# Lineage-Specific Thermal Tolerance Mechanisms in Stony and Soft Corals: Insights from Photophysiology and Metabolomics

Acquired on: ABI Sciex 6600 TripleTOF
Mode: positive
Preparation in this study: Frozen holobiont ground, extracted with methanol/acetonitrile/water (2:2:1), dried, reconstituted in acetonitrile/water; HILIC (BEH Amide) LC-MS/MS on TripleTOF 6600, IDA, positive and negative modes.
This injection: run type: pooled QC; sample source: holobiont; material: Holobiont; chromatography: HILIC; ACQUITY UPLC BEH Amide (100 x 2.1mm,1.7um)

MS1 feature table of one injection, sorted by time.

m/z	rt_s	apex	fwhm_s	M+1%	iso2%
148.097	359	9.0e6	7	8	-
82.065	359	5.4e6	11	-	-
200.032	359	5.2e6	9	-	-
159.113	359	3.8e6	7	-	-
128.071	359	3.4e6	9	-	-
95.060	359	2.3e6	68	-	-
157.061	359	1.8e6	5	-	-
453.127	359	1.8e6	7	-	-
166.052	359	1.2e6	11	-	-
112.076	359	1.2e6	13	-	-
121.089	359	1.1e6	5	-	-
365.105	360	1.5e7	3	13	-
381.079	360	1.4e7	3	14	-
177.087	360	3.0e6	9	-	-
90.055	360	2.3e6	4	-	-
126.066	360	1.7e6	10	-	-
72.081	360	1.5e6	13	-	-
173.092	360	1.5e6	7	-	-
136.062	360	1.3e6	12	-	-
181.099	360	1.2e6	4	-	-
244.093	360	1.2e6	4	-	-
397.160	360	1.1e6	11	-	-
323.064	360	1.1e6	5	-	-
154.061	360	1.0e6	11	-	-
191.074	360	9.9e5	3	-	-
425.114	360	9.8e5	3	-	-
190.144	361	4.8e6	7	14	40
112.062	361	4.4e6	11	-	-
164.093	361	1.9e6	14	-	-
151.035	361	1.3e6	7	-	-
201.088	361	1.2e6	9	-	-
97.040	361	1.2e6	12	-	-
208.118	361	1.1e6	11	-	-
192.135	361	4.7e6	13	-	-
192.132	361	4.2e6	12	-	-
117.066	361	3.4e6	3	-	-
120.056	361	2.1e6	16	-	-
149.082	361	2.1e6	69	-	-
160.106	361	1.6e6	5	-	-
192.108	361	1.5e6	5	-	-
190.119	361	1.4e6	12	-	-
137.082	361	1.2e6	13	-	-
85.051	361	1.1e6	12	-	-
406.207	361	9.6e5	3	-	-
275.124	362	4.4e6	4	-	-
110.071	362	4.3e6	4	-	-
359.181	362	3.4e6	4	22	-
125.071	362	2.3e6	17	-	-
161.082	362	1.8e6	15	-	-
303.191	362	1.7e6	3	-	-
127.073	362	1.4e6	11	-	-
99.055	363	6.4e6	16	-	-
122.071	363	6.2e6	19	-	-
114.091	363	4.5e6	7	-	-
204.087	363	4.2e6	4	-	-
96.056	363	3.8e6	15	-	-
111.067	363	2.9e6	9	-	-
111.055	363	2.7e6	12	-	-
135.067	363	2.3e6	15	-	-
131.129	363	1.8e6	18	-	-
114.066	363	1.8e6	12	-	-
85.040	363	1.8e6	17	-	-
123.067	363	1.5e6	10	-	-
91.050	363	1.4e6	8	-	-
84.081	363	1.3e6	11	-	-
102.092	363	1.3e6	7	-	-
175.108	363	1.2e6	3	-	-
127.062	363	1.1e6	13	-	-
116.046	363	1.0e6	8	-	-
118.086	363	6.2e6	17	-	-
100.051	363	4.7e6	12	-	-
186.112	363	3.7e6	4	-	-
101.071	363	3.6e6	19	-	-
188.128	363	2.7e6	11	-	-
175.098	363	1.6e6	14	-	-
112.087	363	1.6e6	13	-	-
144.077	363	1.3e6	5	-	-
178.109	363	1.3e6	15	-	-
554.234	363	1.0e6	11	-	-
138.103	363	9.7e5	10	-	-
123.092	363	9.6e5	9	-	-
134.081	364	1.4e7	3	-	-
170.118	364	5.5e6	4	-	-
184.058	364	4.0e6	13	-	-
204.123	364	3.4e6	5	-	-
193.120	364	2.6e6	15	-	-
216.098	364	2.0e6	5	-	-
136.087	364	1.7e6	13	-	-
250.129	364	1.7e6	5	-	-
140.093	364	1.3e6	13	-	-
248.095	364	1.2e6	3	-	-
186.077	364	1.1e6	11	-	-
81.045	364	9.9e5	11	-	-
229.155	365	1.0e7	4	17	-
222.133	365	5.4e6	4	-	-
144.928	365	1.5e6	7	-	-
139.062	365	1.0e6	11	-	-
150.103	365	9.8e5	8	-	-
203.105	365	1.3e7	3	-	-
184.097	365	6.1e6	3	-	-
